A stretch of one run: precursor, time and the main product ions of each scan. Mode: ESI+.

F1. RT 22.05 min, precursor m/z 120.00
65.039 100
59.049 37
100.079 15
98.988 12
58.065 12
74.015 11
55.055 10
69.070 8
59.073 8
50.015 8

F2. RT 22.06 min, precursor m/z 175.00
79.059 100
65.039 85
149.023 46
149.034 21
121.028 20
105.035 18
95.053 16
105.046 14
53.039 13
51.023 13

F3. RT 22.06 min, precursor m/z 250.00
113.034 100
244.093 99
69.992 80
200.066 66
182.056 51
70.029 31
149.023 12
245.096 9
156.040 9
226.082 6

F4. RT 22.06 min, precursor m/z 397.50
57.070 100
340.357 88
71.086 88
279.159 71
59.061 65
149.023 59
137.008 54
79.059 53
153.003 51
244.093 49

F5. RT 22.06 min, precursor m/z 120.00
65.039 100
59.049 35
100.079 16
58.065 12
98.987 11
55.055 9
112.099 8
74.015 8
59.073 7
69.070 7

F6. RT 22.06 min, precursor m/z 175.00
79.059 100
65.039 84
149.023 50
149.034 21
121.028 21
105.035 20
95.053 16
105.046 15
53.039 13
138.993 13

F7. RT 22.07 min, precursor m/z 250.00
113.034 100
244.093 95
69.992 84
200.066 64
182.056 49
70.029 33
149.023 11
245.096 9
156.040 8
226.082 7

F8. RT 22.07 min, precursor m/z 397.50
57.070 100
340.357 82
71.086 81
59.061 69
279.159 59
149.023 55
137.008 51
79.059 49
153.003 48
55.055 44

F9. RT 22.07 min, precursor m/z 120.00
65.039 100
59.049 33
74.015 16
100.079 15
98.988 12
55.055 10
62.929 10
58.065 9
75.025 9
59.073 8

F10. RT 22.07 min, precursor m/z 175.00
79.059 100
65.039 86
149.023 47
149.034 23
121.028 20
105.035 18
138.993 17
95.053 15
105.046 13
53.039 12

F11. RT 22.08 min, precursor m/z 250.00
113.034 100
244.093 94
69.992 82
200.066 62
182.056 49
70.029 34
149.023 19
245.096 9
156.040 9
226.082 7

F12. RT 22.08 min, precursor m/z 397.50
57.070 100
340.357 97
71.086 87
59.061 75
137.008 66
279.159 63
244.093 58
149.023 57
153.003 56
284.085 54

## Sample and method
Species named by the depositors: Air samples (PM2.5)
MS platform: Q Exactive HF-X
Preparation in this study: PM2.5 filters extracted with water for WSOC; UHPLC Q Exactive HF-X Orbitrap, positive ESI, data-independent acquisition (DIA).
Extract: water (water-soluble organic compounds)
Material: PM2.5 air particulate
Project: MCOH LC-Orbitrap HRMS ESI+ WSOC Dataset
Keywords: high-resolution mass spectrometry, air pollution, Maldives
